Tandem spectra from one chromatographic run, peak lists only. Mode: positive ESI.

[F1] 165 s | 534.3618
534.356 / 7
489.302 / 45
488.299 / 7
433.240 / 100
432.237 / 42
431.233 / 3
377.177 / 96
376.175 / 72
375.171 / 14
320.111 / 5
114.091 / 5

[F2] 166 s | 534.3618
516.238 / 3
489.310 / 100
488.332 / 17
433.220 / 17
432.218 / 8

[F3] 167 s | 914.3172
910.472 / 5
902.306 / 5
898.220 / 6
897.611 / 23
896.901 / 100
895.834 / 21
891.470 / 18
886.177 / 9
880.672 / 8
878.425 / 19
872.163 / 20
871.547 / 5
868.752 / 13
812.884 / 7
801.409 / 6
781.887 / 10
773.404 / 13
729.625 / 6
720.538 / 6
715.286 / 7
654.503 / 6
637.372 / 6
567.652 / 10
533.326 / 9
487.360 / 8
483.426 / 12
466.142 / 9
457.309 / 7

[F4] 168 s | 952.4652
947.719 / 27
935.885 / 55
934.508 / 88
925.430 / 47
920.535 / 100
919.391 / 47
917.631 / 75
916.732 / 62
908.624 / 53
896.369 / 37
873.766 / 26
869.670 / 28
868.000 / 60
773.527 / 26
767.650 / 50
766.705 / 30
716.369 / 41
666.384 / 36
646.226 / 33
644.343 / 27
640.017 / 33
623.470 / 40
621.371 / 29
591.853 / 28
573.564 / 27
555.247 / 28
484.274 / 28
355.171 / 56

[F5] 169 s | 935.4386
918.374 / 9
917.620 / 8
917.008 / 5
900.476 / 3
899.364 / 2
878.972 / 4
837.598 / 3
813.438 / 4
805.982 / 4
687.367 / 2
596.526 / 3
595.341 / 2
487.320 / 100
449.342 / 3
431.314 / 37
375.158 / 29
319.188 / 7
263.032 / 3

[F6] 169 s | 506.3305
500.201 / 4
499.156 / 8
489.312 / 100
488.271 / 36
486.252 / 11
478.262 / 9
471.229 / 8
461.333 / 24
460.108 / 17
450.696 / 3
440.816 / 8
419.247 / 23
408.272 / 9
392.764 / 20
300.018 / 20
299.145 / 17
254.123 / 9
242.003 / 10
235.171 / 6
178.176 / 6
114.152 / 5

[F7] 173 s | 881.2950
879.342 / 16
874.611 / 65
871.641 / 15
864.440 / 27
863.391 / 100
858.383 / 37
854.788 / 19
846.449 / 21
844.590 / 12
837.674 / 17
836.980 / 20
821.647 / 16
793.763 / 30
787.319 / 12
696.699 / 14
670.612 / 15
626.661 / 11
608.693 / 12
607.930 / 20
598.648 / 24
594.275 / 19
580.702 / 12
551.447 / 12
449.257 / 74
433.090 / 16
393.125 / 14
318.331 / 15
309.097 / 12

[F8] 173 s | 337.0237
320.199 / 27
319.186 / 100
309.164 / 13
291.210 / 9
288.115 / 13
283.115 / 10
279.207 / 9
273.205 / 17
263.227 / 99
262.066 / 9
227.015 / 11
224.961 / 12
217.217 / 11
189.190 / 14
187.020 / 18
179.127 / 16
177.120 / 16
174.919 / 14
166.988 / 21
163.091 / 50
159.117 / 10
149.111 / 28
141.148 / 16
123.111 / 20
121.130 / 10
113.033 / 12
99.105 / 11
83.119 / 33

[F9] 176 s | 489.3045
433.241 / 12
432.239 / 3
377.178 / 100
376.175 / 58
375.172 / 9
321.115 / 17
320.113 / 18
319.108 / 7

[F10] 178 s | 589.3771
580.113 / 20
572.334 / 56
571.293 / 100
570.443 / 7
557.336 / 7
556.232 / 8
554.382 / 29
548.313 / 39
545.410 / 7
544.305 / 34
543.386 / 17
533.397 / 9
531.511 / 7
530.242 / 6
529.150 / 14
526.452 / 9
517.305 / 8
509.416 / 9
493.150 / 6
463.085 / 8
460.197 / 69
449.138 / 24
434.530 / 8
400.303 / 7
383.292 / 9
379.331 / 6
309.293 / 7
307.289 / 8

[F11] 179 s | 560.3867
551.606 / 31
548.457 / 3
543.272 / 100
542.405 / 60
541.448 / 6
530.421 / 4
525.373 / 24
524.744 / 3
523.942 / 5
518.881 / 6
517.715 / 4
516.257 / 4
515.444 / 12
514.751 / 4
509.996 / 20
498.248 / 7
497.354 / 26
496.158 / 4
495.233 / 5
487.311 / 16
479.386 / 7
435.439 / 8
430.154 / 4
417.280 / 6
371.158 / 4
351.702 / 3
341.151 / 5
289.105 / 3

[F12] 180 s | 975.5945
959.605 / 3
958.904 / 10
957.940 / 41
954.064 / 3
922.871 / 4
917.526 / 4
847.262 / 3
826.331 / 5
810.831 / 5
723.143 / 4
693.698 / 3
647.697 / 5
644.437 / 5
592.501 / 4
576.638 / 7
489.293 / 34
488.376 / 100
487.319 / 22
486.266 / 4
433.194 / 15
432.298 / 32
431.130 / 9
377.292 / 9
376.212 / 55
375.280 / 45
320.154 / 7
319.042 / 7
263.110 / 6

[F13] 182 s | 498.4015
487.112 / 12
481.362 / 100
480.402 / 96
470.513 / 56
469.020 / 17
466.261 / 41
461.258 / 13
453.378 / 62
452.369 / 12
443.390 / 12
442.022 / 13
438.123 / 16
435.380 / 29
413.280 / 12
398.455 / 13
386.278 / 13
374.226 / 16
368.139 / 14
356.295 / 17
344.029 / 11
330.239 / 19
325.244 / 26
316.019 / 15
312.191 / 13
309.161 / 20
267.984 / 11
227.151 / 19
211.067 / 11

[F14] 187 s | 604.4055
598.340 / 4
595.266 / 3
588.392 / 5
587.356 / 100
586.422 / 20
569.306 / 12
546.360 / 52
545.334 / 2
537.280 / 2
517.353 / 2
494.297 / 3
493.331 / 18
487.386 / 2
419.222 / 3
418.514 / 3
268.047 / 3
135.011 / 6

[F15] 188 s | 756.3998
739.415 / 85
738.260 / 100
734.487 / 10
729.839 / 10
721.543 / 27
720.557 / 10
712.668 / 18
711.485 / 22
709.574 / 20
708.500 / 20
698.151 / 22
696.599 / 26
693.366 / 20
680.657 / 10
664.368 / 10
643.766 / 9
640.177 / 10
619.599 / 29
601.783 / 12
579.444 / 13
522.427 / 13
499.481 / 10
483.391 / 31
393.340 / 14
364.317 / 16
270.198 / 10
269.141 / 29
268.081 / 42

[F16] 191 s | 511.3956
485.768 / 6
479.246 / 11
453.342 / 20
435.331 / 11
411.753 / 5
397.989 / 5
292.958 / 17
287.900 / 5
280.953 / 13
276.986 / 10
268.999 / 11
253.023 / 7
186.995 / 31
171.021 / 8
160.035 / 10
144.179 / 5
133.086 / 11
128.954 / 43
121.045 / 5
104.992 / 100

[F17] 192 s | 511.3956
494.063 / 4
480.070 / 10
479.289 / 9
452.032 / 13
450.829 / 2
444.307 / 6
443.156 / 3
430.072 / 52
428.992 / 100
416.880 / 6
414.924 / 5
412.037 / 17
397.074 / 4
391.925 / 5
391.147 / 3
375.006 / 35
364.084 / 12
362.941 / 20
362.131 / 4
347.952 / 16
346.872 / 41
344.809 / 7
311.311 / 6
292.815 / 5
268.884 / 3
144.928 / 3

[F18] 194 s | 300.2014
218.944 / 6
218.085 / 4
218.039 / 4
192.964 / 6
160.034 / 5
136.006 / 11
135.003 / 16
134.019 / 6
128.953 / 100

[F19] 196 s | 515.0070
268.998 / 55
186.995 / 100
104.992 / 38

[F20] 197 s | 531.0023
524.090 / 3
445.514 / 3
418.915 / 2
379.125 / 3
268.997 / 24
267.833 / 3
241.003 / 4
226.987 / 100
186.995 / 24
144.985 / 22
128.953 / 4
125.067 / 2
104.992 / 9

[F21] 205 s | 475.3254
475.325 / 100
436.763 / 1
420.869 / 2
364.895 / 1
340.883 / 1
328.829 / 1
304.997 / 1
297.341 / 1
271.312 / 1
251.075 / 1
189.043 / 1
176.821 / 1
160.038 / 1
128.953 / 12

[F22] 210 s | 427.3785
401.992 / 2
360.275 / 2
353.935 / 2
348.070 / 19
308.934 / 2
306.854 / 2
274.910 / 30
269.211 / 9
266.891 / 2
186.911 / 3
164.922 / 2
147.065 / 5
136.062 / 100
133.980 / 2
129.055 / 66
128.953 / 36
111.044 / 90
101.060 / 37

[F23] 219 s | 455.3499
438.021 / 3
437.330 / 100
436.402 / 6
435.382 / 4
324.231 / 6
323.232 / 4
322.244 / 2

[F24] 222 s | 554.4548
455.349 / 100
454.346 / 41
453.344 / 4
437.338 / 45
436.334 / 16
435.332 / 4
406.907 / 2
401.051 / 5
322.232 / 3
317.789 / 2
249.060 / 20
210.050 / 21
204.007 / 7
194.025 / 3
176.065 / 11
175.047 / 2
164.921 / 3
128.953 / 4
102.036 / 3
100.112 / 4

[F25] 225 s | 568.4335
550.451 / 62
549.475 / 100
548.565 / 3
454.329 / 4
437.320 / 8
436.383 / 17
435.358 / 5
381.139 / 2
323.248 / 5
322.275 / 2
210.028 / 3

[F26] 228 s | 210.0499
194.229 / 8
193.083 / 100
182.147 / 44
179.130 / 21
178.146 / 31
174.164 / 9
164.086 / 6
151.128 / 3
149.982 / 16
147.162 / 3
143.073 / 12
139.946 / 27
138.142 / 7
137.125 / 3
136.170 / 9
133.166 / 10
99.130 / 3
71.045 / 3

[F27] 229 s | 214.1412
197.085 / 41
196.179 / 100
186.070 / 8
182.090 / 32
180.006 / 7
179.060 / 12
178.092 / 18
171.884 / 7
170.047 / 12
168.112 / 11
160.193 / 5
157.993 / 100
156.141 / 15
143.187 / 17
141.068 / 4
140.031 / 8
137.137 / 11
128.117 / 2
127.128 / 5
113.999 / 8
113.111 / 5
110.052 / 4
107.136 / 5

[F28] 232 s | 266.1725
249.156 / 44
248.177 / 100
238.101 / 20
234.049 / 6
232.163 / 4
231.191 / 18
230.246 / 18
224.952 / 4
223.092 / 5
222.161 / 5
221.120 / 9
220.162 / 10
208.249 / 3
207.046 / 29
206.203 / 4
192.143 / 12
189.076 / 3
188.156 / 3
175.114 / 3
157.081 / 4
152.177 / 9
148.919 / 6
143.089 / 3
133.993 / 3
128.997 / 9
122.052 / 3
120.007 / 3
104.082 / 4

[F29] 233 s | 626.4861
617.587 / 2
610.284 / 4
609.188 / 7
608.186 / 5
582.394 / 2
576.628 / 2
569.310 / 7
568.404 / 100
567.403 / 20
554.113 / 3
541.998 / 6
541.058 / 14
496.094 / 2
461.181 / 5
458.121 / 2
441.288 / 2
440.009 / 2
439.187 / 3

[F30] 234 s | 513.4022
455.349 / 100
454.345 / 16
437.340 / 27
397.976 / 5
346.192 / 5
279.171 / 5
253.307 / 6
249.062 / 9
245.951 / 6
217.896 / 5
210.050 / 29
176.066 / 5
171.987 / 6
137.148 / 4
128.954 / 10
106.881 / 5

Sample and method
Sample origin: Homo sapiens
MS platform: LTQ Orbitrap Velos
Sample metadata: strain: Calu-3; material: cultured lung cells, lipid extract; time: 36 h; treatment: pandemic H1N1 influenza virus (Cal04); method: lipidomics LC-MS/MS, positive mode, C18 column, LTQ Orbitrap Velos; extract: MPLEx chloroform/methanol, organic phase (lipids)
Study: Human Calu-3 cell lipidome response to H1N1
